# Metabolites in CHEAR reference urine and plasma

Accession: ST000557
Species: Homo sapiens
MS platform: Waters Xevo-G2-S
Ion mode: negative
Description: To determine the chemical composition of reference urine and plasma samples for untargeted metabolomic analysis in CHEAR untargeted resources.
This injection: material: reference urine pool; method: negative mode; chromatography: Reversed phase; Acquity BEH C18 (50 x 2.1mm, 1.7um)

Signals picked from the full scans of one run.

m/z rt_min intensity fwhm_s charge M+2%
517.000 4.14 4.0e3 7 - -
286.994 4.14 3.6e3 12 - -
214.049 4.16 1.6e4 4 - -
559.099 4.16 9.0e3 5 - -
153.868 4.16 8.9e3 38 - -
99.925 4.16 7.7e3 56 - -
685.021 4.16 6.1e3 7 - -
662.995 4.16 3.9e3 28 - -
554.992 4.16 3.6e3 17 - -
423.005 4.16 3.5e3 14 - -
685.005 4.18 9.8e3 8 - -
336.999 4.18 4.1e3 8 - -
338.988 4.18 3.8e3 6 - -
715.012 4.18 3.7e3 8 - -
568.992 4.18 3.5e3 7 - -
526.991 4.18 3.4e3 7 - -
498.980 4.18 3.4e3 18 - -
595.069 4.19 2.6e4 4 - -
136.892 4.19 2.2e4 46 - -
541.110 4.19 1.8e4 3 - -
497.101 4.19 1.6e4 5 - -
232.884 4.19 1.1e4 35 - -
352.837 4.19 6.3e3 25 - -
243.851 4.19 6.2e3 16 - -
659.011 4.19 4.7e3 5 - -
238.076 4.19 3.5e3 5 - -
584.993 4.19 3.5e3 10 - -
211.039 4.21 2.5e4 4 - -
116.928 4.21 1.7e4 67 - -
225.061 4.21 1.6e4 5 - -
179.056 4.21 1.5e4 4 - -
456.812 4.21 4.1e3 5 - -
464.989 4.21 3.8e3 5 - -
597.007 4.21 3.6e3 20 - -
586.997 4.21 3.2e3 13 - -
491.002 4.21 3.2e3 7 - -
425.000 4.23 2.5e4 5 - -
354.065 4.23 1.9e4 5 - -
379.082 4.23 1.8e4 12 - -
218.906 4.23 1.0e4 34 - -
452.034 4.23 6.4e3 6 - -
242.080 4.23 5.8e3 5 - -
327.033 4.24 1.8e4 4 - -
290.100 4.24 1.7e4 5 - -
135.895 4.24 7.3e3 46 - -
304.034 4.24 6.9e3 6 - -
406.067 4.24 4.5e3 25 - -
318.095 4.26 1.9e4 4 - -
399.001 4.26 3.9e3 14 - -
677.002 4.26 3.5e3 9 - -
534.992 4.26 3.4e3 9 - -
419.000 4.26 3.3e3 21 - -
229.046 4.28 2.6e4 4 - -
345.025 4.28 2.4e4 4 - -
494.083 4.28 1.6e4 5 - -
247.057 4.28 1.2e4 5 - -
351.013 4.28 5.7e3 7 - -
259.008 4.28 5.4e3 6 - -
264.990 4.28 5.3e3 19 - -
540.989 4.28 4.1e3 9 - -
192.890 4.28 3.3e3 55 - -
288.985 4.28 3.2e3 8 - -
393.057 4.30 1.9e4 5 - -
414.084 4.30 1.1e4 6 - -
295.090 4.30 1.1e4 7 - -
316.116 4.30 8.5e3 5 - -
373.003 4.30 7.9e3 9 - -
235.040 4.30 5.4e3 8 - -
470.976 4.30 5.3e3 20 - -
317.003 4.30 3.9e3 5 - -
517.001 4.30 3.8e3 12 - -
594.995 4.30 3.2e3 20 - -
398.089 4.31 2.8e4 4 - -
300.120 4.31 2.3e4 4 - -
371.119 4.31 1.7e4 4 - -
344.041 4.31 1.4e4 4 - -
496.059 4.31 1.2e4 4 - -
545.080 4.31 9.6e3 5 - -
228.062 4.31 8.2e3 4 - -
594.034 4.31 5.7e3 5 - -
304.986 4.31 5.2e3 22 - -
300.992 4.31 3.6e3 19 - -
387.114 4.33 3.0e4 8 - -
161.045 4.33 2.0e4 8 - -
559.032 4.33 1.8e4 8 - -
657.019 4.33 6.2e3 10 - -
754.988 4.33 4.3e3 8 - -
343.124 4.33 4.2e3 10 - -
442.084 4.33 4.1e3 5 - -
656.989 4.33 3.7e3 18 - -
581.016 4.33 3.6e3 11 - -
492.998 4.33 3.5e3 17 - -
452.983 4.33 3.2e3 6 - -
537.065 4.35 6.2e3 8 - -
596.990 4.35 4.8e3 8 - -
581.004 4.35 4.5e3 19 - -
543.061 4.37 2.8e4 5 - -
317.030 4.37 2.4e4 4 - -
201.052 4.37 2.4e4 4 - -
339.012 4.37 1.1e4 7 - -
314.880 4.37 7.6e3 24 - -
354.986 4.37 4.3e3 9 - -
550.136 4.38 8.1e3 4 - -
176.915 4.38 5.2e3 31 - -
347.002 4.38 3.9e3 17 - -
467.038 4.38 3.2e3 20 - -
335.075 4.40 7.8e3 8 - -
608.154 4.40 7.4e3 6 - -
330.849 4.40 3.3e3 20 - -
436.983 4.40 3.2e3 20 - -
474.069 4.42 8.8e3 5 - -
502.136 4.42 7.8e3 4 - -
376.101 4.42 4.9e3 6 - -
518.994 4.42 3.5e3 8 - -
463.018 4.42 3.4e3 11 - -
697.164 4.44 2.7e4 8 - -
357.103 4.44 2.3e4 8 - -
358.057 4.44 1.9e4 5 - -
358.985 4.44 1.8e4 8 - -
360.071 4.44 1.7e4 4 - -
262.105 4.44 1.6e4 4 - -
337.001 4.44 1.6e4 10 - -
242.078 4.44 1.1e4 4 - -
167.021 4.44 1.1e4 14 - -
599.195 4.44 6.0e3 8 - -
260.089 4.44 4.6e3 4 - -
423.008 4.44 3.2e3 11 - -
421.065 4.45 1.3e4 13 1 -
418.078 4.45 8.5e3 6 - -
462.993 4.45 4.6e3 6 - -
288.996 4.45 4.2e3 9 - -
96.936 4.45 3.9e3 52 - -
480.142 4.45 3.8e3 6 - -
328.989 4.45 3.6e3 12 - -
402.047 4.47 3.2e4 4 - -
304.078 4.47 2.1e4 6 - -
475.039 4.47 1.1e4 5 - -
179.884 4.47 8.3e3 32 - -
585.138 4.47 7.0e3 6 - -
523.005 4.47 3.2e3 13 - -
374.051 4.49 2.3e4 6 1 -
659.173 4.49 8.1e3 6 - -
541.094 4.49 7.4e3 5 - -
276.084 4.49 6.8e3 5 - -
258.073 4.49 5.0e3 5 - -
462.094 4.49 4.6e3 11 - -
566.986 4.49 3.2e3 10 - -
97.960 4.50 1.9e4 42 - -
642.157 4.50 1.3e4 6 - -
333.060 4.50 1.3e4 12 - -
268.086 4.50 1.1e4 5 - -
544.189 4.50 1.1e4 5 - -
366.056 4.50 1.1e4 5 - -
469.049 4.50 3.7e3 12 - -
420.984 4.50 3.5e3 8 - -
79.957 4.52 2.1e4 43 - -
292.902 4.52 1.4e4 27 - -
452.998 4.52 4.5e3 9 - -
414.843 4.52 3.6e3 8 - -
259.840 4.54 5.6e3 19 - -
535.000 4.54 4.9e3 20 - -
218.884 4.54 3.4e3 10 - -
563.001 4.54 3.3e3 16 - -
581.010 4.55 3.9e3 5 - -
344.041 4.57 2.5e4 5 - -
228.062 4.57 1.4e4 4 - -
567.008 4.57 3.7e3 5 - -
559.022 4.57 3.7e3 8 - -
466.999 4.57 3.5e3 16 - -
613.006 4.57 3.3e3 9 - -
458.997 4.57 3.2e3 20 - -
616.211 4.59 1.6e4 7 - -
517.019 4.59 1.0e4 5 - -
455.021 4.59 4.4e3 16 - -
595.021 4.59 3.7e3 13 - -
537.012 4.59 3.4e3 19 - -
316.983 4.59 3.2e3 18 - -
317.111 4.60 2.1e4 5 - -
495.044 4.60 1.9e4 8 - -
795.159 4.60 1.4e4 5 - -
299.100 4.60 1.3e4 5 - -
714.179 4.60 1.2e4 7 - -
893.133 4.60 9.2e3 6 - -
519.016 4.60 6.2e3 11 - -
259.003 4.60 4.2e3 21 - -
1013.088 4.60 4.1e3 6 - -
690.983 4.60 4.1e3 11 - -
532.987 4.60 3.8e3 10 - -
574.997 4.60 3.6e3 17 - -
585.001 4.60 3.5e3 21 - -
230.992 4.60 3.4e3 9 - -
399.070 4.60 3.2e3 6 - -
697.178 4.62 2.5e4 6 - -
201.136 4.62 1.5e4 6 - -
849.197 4.62 1.3e4 4 - -
614.995 4.62 1.1e4 9 - -
282.067 4.62 5.5e3 7 - -
545.004 4.62 3.9e3 18 - -
304.983 4.62 3.9e3 14 - -
358.993 4.62 3.7e3 9 - -
485.000 4.62 3.4e3 6 - -
745.003 4.62 3.2e3 12 - -
374.993 4.64 4.6e3 10 - -
380.034 4.64 4.4e3 10 - -
284.999 4.64 3.8e3 9 - -
196.924 4.66 2.3e4 40 - -
202.996 4.66 4.5e3 16 - -
430.997 4.66 4.3e3 8 - -
619.015 4.66 4.3e3 6 - -
195.928 4.66 4.2e3 47 - -
334.992 4.66 3.8e3 12 - -
543.021 4.66 3.3e3 8 - -
413.005 4.66 3.3e3 13 - -
432.992 4.66 3.2e3 13 - -
423.051 4.68 3.2e4 5 1 -
325.084 4.68 2.9e4 5 - -
521.022 4.68 1.2e4 6 - -
353.899 4.68 6.9e3 13 - -
616.993 4.68 5.3e3 4 - -
543.003 4.68 4.8e3 12 - -
464.995 4.68 3.7e3 11 - -
361.000 4.68 3.3e3 8 - -
347.070 4.68 3.2e3 4 - -
513.117 4.69 2.1e4 5 - -
618.988 4.69 5.8e3 10 - -
218.887 4.69 4.0e3 11 - -
259.839 4.69 3.9e3 6 - -
322.997 4.69 3.7e3 10 - -
278.986 4.69 3.6e3 77 - -
599.009 4.69 3.6e3 13 - -
312.994 4.69 3.5e3 7 - -
698.996 4.69 3.3e3 22 - -
549.003 4.69 3.2e3 4 - -
288.990 4.71 5.3e3 21 - -
342.988 4.71 4.0e3 10 - -
505.017 4.71 3.7e3 16 - -
335.000 4.71 3.4e3 12 - -
318.983 4.71 3.3e3 18 - -
626.163 4.73 2.2e4 6 - -
579.026 4.73 1.5e4 5 - -
767.179 4.73 1.5e4 5 - -
865.151 4.73 1.0e4 4 - -
669.209 4.73 9.0e3 5 - -
677.006 4.73 7.6e3 5 - -
168.986 4.73 6.5e3 9 - -
285.114 4.73 6.3e3 5 - -
229.011 4.73 5.8e3 76 - -
565.004 4.73 5.1e3 5 - -
286.993 4.73 4.3e3 29 - -
173.129 4.73 3.9e3 5 - -
399.001 4.73 3.9e3 13 - -
317.006 4.73 3.6e3 17 - -
495.023 4.73 3.4e3 5 - -
331.007 4.73 3.3e3 11 - -
262.998 4.73 3.2e3 6 - -
283.001 4.73 3.2e3 29 - -
405.084 4.74 2.3e4 4 - -
481.057 4.74 1.9e4 7 - -
307.115 4.74 1.8e4 3 - -
772.205 4.74 1.7e4 8 - -
401.063 4.74 1.6e4 5 - -
601.007 4.74 1.1e4 9 - -
211.001 4.74 4.5e3 75 - -
201.125 4.74 4.3e3 5 - -
247.001 4.74 4.3e3 14 - -
567.016 4.74 3.5e3 6 - -
401.010 4.74 3.2e3 7 - -
601.132 4.76 2.9e4 5 - -
579.041 4.76 9.3e3 7 - -
298.993 4.76 4.8e3 34 - -
300.992 4.76 4.8e3 46 - -
326.986 4.76 4.7e3 37 - -
603.004 4.76 4.7e3 15 - -
220.985 4.76 4.4e3 25 - -
232.988 4.76 4.4e3 17 - -
266.987 4.76 4.2e3 41 - -
533.176 4.76 3.8e3 5 - -
409.000 4.76 3.7e3 11 - -
373.015 4.76 3.5e3 36 - -
371.012 4.76 3.3e3 10 - -
425.002 4.76 3.3e3 13 - -
324.986 4.76 3.2e3 14 - -
568.121 4.78 2.1e4 11 - -
470.152 4.78 2.0e4 11 1 -
325.002 4.78 4.3e3 10 - -
406.999 4.78 3.5e3 13 - -
328.992 4.78 3.5e3 8 - -
434.994 4.78 3.5e3 39 - -
525.007 4.78 3.2e3 9 - -
280.985 4.78 3.2e3 37 - -
559.956 4.80 1.1e4 8 - -
657.936 4.80 5.8e3 4 - -
304.990 4.80 5.4e3 14 - -
1094.057 4.80 4.9e3 4 - -
350.992 4.80 4.1e3 12 - -
226.995 4.80 4.0e3 21 - -
418.997 4.80 3.9e3 15 - -
385.001 4.80 3.7e3 10 - -
431.020 4.80 3.7e3 36 - -
299.002 4.80 3.6e3 10 - -
316.981 4.80 3.4e3 18 - -
349.001 4.80 3.2e3 8 - -
292.897 4.81 7.6e3 5 - -
264.991 4.81 5.9e3 74 - -
390.877 4.81 4.6e3 8 - -
284.997 4.81 4.3e3 15 - -
499.017 4.81 3.9e3 9 - -
346.997 4.81 3.7e3 25 - -
581.930 4.81 3.4e3 4 - -
436.991 4.81 3.4e3 20 - -
679.911 4.81 3.3e3 4 - -
272.054 4.83 1.7e4 11 - -
168.988 4.83 6.9e3 37 - -
280.104 4.83 6.6e3 4 - -
338.996 4.83 5.9e3 11 - -
377.994 4.83 4.9e3 16 - -
341.005 4.83 4.6e3 26 - -
370.023 4.83 4.3e3 7 - -
483.005 4.83 4.0e3 17 - -
492.985 4.83 3.9e3 16 - -
553.005 4.83 3.2e3 11 - -
368.999 4.85 4.5e3 9 - -
561.016 4.85 4.1e3 16 - -
262.996 4.85 3.8e3 10 - -
318.995 4.85 3.7e3 14 - -
241.011 4.85 3.4e3 27 - -
228.990 4.85 3.3e3 56 - -
550.994 4.85 3.3e3 11 - -
491.000 4.85 3.3e3 11 - -
360.989 4.85 3.3e3 25 - -
321.001 4.85 3.2e3 13 - -
511.013 4.85 3.2e3 9 - -
314.886 4.86 4.8e3 14 - -
218.885 4.86 4.6e3 14 - -
272.996 4.86 3.7e3 19 - -
365.008 4.86 3.4e3 16 - -
451.006 4.86 3.4e3 16 - -
349.018 4.86 3.2e3 14 - -
399.077 4.88 1.8e4 5 - -
343.095 4.88 8.5e3 4 - -
421.114 4.88 8.4e3 3 - -
245.126 4.88 6.8e3 5 - -
446.056 4.88 5.5e3 9 - -
301.108 4.88 4.0e3 4 - -
268.984 4.88 3.9e3 22 - -
224.997 4.88 3.8e3 40 - -
252.992 4.88 3.6e3 24 - -
348.991 4.88 3.6e3 34 - -
248.998 4.88 3.3e3 37 - -
583.007 4.88 3.2e3 18 - -
585.137 4.90 2.9e4 5 1 -
85.029 4.90 9.5e3 48 - -
271.104 4.90 7.4e3 9 - -
147.030 4.90 6.3e3 46 - -
130.996 4.90 4.8e3 64 - -
423.012 4.90 3.7e3 13 - -
410.996 4.90 3.4e3 22 - -
391.008 4.90 3.2e3 13 - -
129.019 4.91 2.1e4 46 - -
439.080 4.91 1.1e4 5 - -
367.026 4.91 5.7e3 17 - -
358.995 4.91 5.5e3 24 - -
165.040 4.91 5.4e3 27 - -
351.056 4.91 4.4e3 64 - -
355.011 4.91 4.3e3 18 - -
537.023 4.91 4.0e3 16 - -
354.985 4.91 3.2e3 5 - -
213.016 4.91 3.2e3 12 - -
369.073 4.93 9.8e3 8 - -
729.043 4.93 8.3e3 12 - -
631.010 4.93 5.3e3 18 - -
205.035 4.93 5.1e3 33 - -
341.109 4.93 4.9e3 5 - -
898.051 4.93 4.6e3 8 - -
441.003 4.93 3.8e3 10 - -
387.116 4.93 3.8e3 6 - -
374.990 4.93 3.7e3 26 - -
291.010 4.93 3.7e3 41 - -
370.997 4.93 3.4e3 10 - -
405.008 4.93 3.3e3 25 - -
151.051 4.95 1.2e4 8 - -
266.048 4.95 1.1e4 9 - -
827.023 4.95 1.0e4 10 - -
154.998 4.95 5.3e3 54 - -
382.998 4.95 4.1e3 11 - -
352.994 4.95 3.7e3 6 - -
356.990 4.95 3.7e3 9 - -
319.967 4.95 3.3e3 7 - -
257.126 4.96 1.0e4 9 - -
135.030 4.96 5.8e3 28 - -
149.009 4.96 5.8e3 40 - -
793.185 4.96 4.9e3 7 - -
359.144 4.96 4.7e3 7 - -
307.004 4.96 4.4e3 12 - -
657.939 4.96 4.2e3 4 - -
925.012 4.96 4.1e3 5 - -
146.046 4.96 4.0e3 22 - -
281.006 4.96 3.5e3 19 - -
343.000 4.96 3.4e3 11 - -
266.088 4.99 2.8e4 4 - -
